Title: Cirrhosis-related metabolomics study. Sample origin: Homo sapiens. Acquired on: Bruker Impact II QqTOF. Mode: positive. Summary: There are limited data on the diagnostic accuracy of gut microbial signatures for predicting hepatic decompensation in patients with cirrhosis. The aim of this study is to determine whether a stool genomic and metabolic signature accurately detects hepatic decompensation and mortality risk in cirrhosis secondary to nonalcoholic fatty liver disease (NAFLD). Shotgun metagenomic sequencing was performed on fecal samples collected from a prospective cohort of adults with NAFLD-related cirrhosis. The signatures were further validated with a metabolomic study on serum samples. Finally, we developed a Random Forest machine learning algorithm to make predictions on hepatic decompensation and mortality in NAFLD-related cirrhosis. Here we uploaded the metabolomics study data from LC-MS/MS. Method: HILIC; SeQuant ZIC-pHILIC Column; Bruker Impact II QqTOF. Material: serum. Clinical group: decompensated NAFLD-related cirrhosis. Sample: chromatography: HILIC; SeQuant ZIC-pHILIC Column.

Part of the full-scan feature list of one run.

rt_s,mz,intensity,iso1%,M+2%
751,192.073,6.8e2,-,-
751,228.196,4.7e2,-,-
754,200.040,7.5e2,-,-
755,81.031,5.2e2,-,-
756,111.074,7.0e2,-,-
756,116.070,5.6e2,-,-
758,159.050,5.9e2,-,-
759,147.076,8.2e2,-,-
762,137.982,1.3e3,-,-
765,478.010,2.5e3,-,-
765,135.023,1.9e3,-,-
765,650.505,1.8e3,-,-
765,937.983,1.7e3,-,-
765,230.994,1.7e3,-,-
765,535.507,1.5e3,-,-
765,765.495,1.3e3,52,-
765,134.026,7.3e2,-,-
765,651.496,6.5e2,-,-
765,228.196,6.3e2,-,-
768,311.198,2.1e3,29,-
768,707.995,1.7e3,59,-
768,116.001,1.6e3,-,-
768,295.168,1.1e3,-,-
768,363.016,9.7e2,-,-
768,250.987,6.8e2,-,-
768,329.210,6.5e2,-,-
771,496.338,5.6e2,-,-
771,252.977,4.8e2,-,-
771,595.000,4.5e2,-,-
771,100.075,3.8e2,-,-
772,313.217,1.1e3,-,-
773,119.089,5.4e2,-,-
774,120.956,6.9e2,-,-
774,942.936,5.9e2,-,-
774,314.222,1.1e3,-,-
774,171.076,7.1e2,-,-
776,309.128,6.5e2,-,-
777,130.050,9.6e2,-,-
777,147.076,7.9e2,-,-
778,157.060,1.0e3,-,-
778,328.139,6.8e2,-,-
779,124.087,6.3e2,-,-
780,247.209,5.0e2,-,-
781,129.065,4.4e2,-,-
783,116.071,4.7e2,-,-
787,171.095,1.2e3,-,-
787,272.018,4.9e2,-,-
788,311.146,8.0e2,-,-
790,132.101,5.9e2,-,-
791,158.996,3.7e2,-,-
792,119.089,4.3e2,-,-
793,108.056,1.2e3,-,-
793,228.195,5.2e2,-,-
796,157.016,8.9e2,-,-
803,124.086,4.8e2,-,-
807,357.249,1.1e3,-,-
808,179.128,1.2e3,-,-
809,333.127,7.4e2,-,-
811,246.206,2.5e3,-,-
815,311.200,5.6e2,-,-
816,116.070,4.8e2,-,-
816,264.216,4.8e2,-,-
818,124.087,4.2e2,-,-
819,81.031,6.3e2,-,-
821,114.066,2.4e3,-,-
822,333.129,6.7e2,-,-
823,162.111,6.8e2,-,-
824,315.232,5.5e2,-,-
825,200.040,1.2e3,-,-
825,228.195,5.5e2,-,-
826,132.102,6.6e2,-,-
826,119.089,6.4e2,-,-
832,81.031,5.1e2,-,-
833,315.232,5.7e2,-,-
833,119.089,4.2e2,-,-
835,125.071,6.6e2,-,-
836,104.107,9.6e2,-,-
836,175.028,4.7e2,-,-
836,311.202,5.0e2,-,-
836,264.216,4.5e2,-,-
839,315.234,4.6e2,-,-
843,104.107,6.2e2,-,-
844,125.071,5.1e2,-,-
846,315.230,6.5e2,-,-
854,224.112,1.6e3,-,-
855,102.128,4.3e2,-,-
855,157.017,8.2e2,-,-
855,206.101,5.7e2,-,-
861,311.200,6.7e2,-,-
862,81.031,5.8e2,-,-
869,204.152,1.9e3,-,-
875,190.162,1.5e3,-,-
875,104.107,5.1e2,-,-
880,125.071,4.8e2,-,-
881,130.086,1.2e3,-,-
882,148.060,7.7e2,-,-
883,197.125,8.6e2,-,-
887,176.147,1.8e3,-,-
888,205.154,1.3e3,-,-
890,116.986,6.6e2,-,-
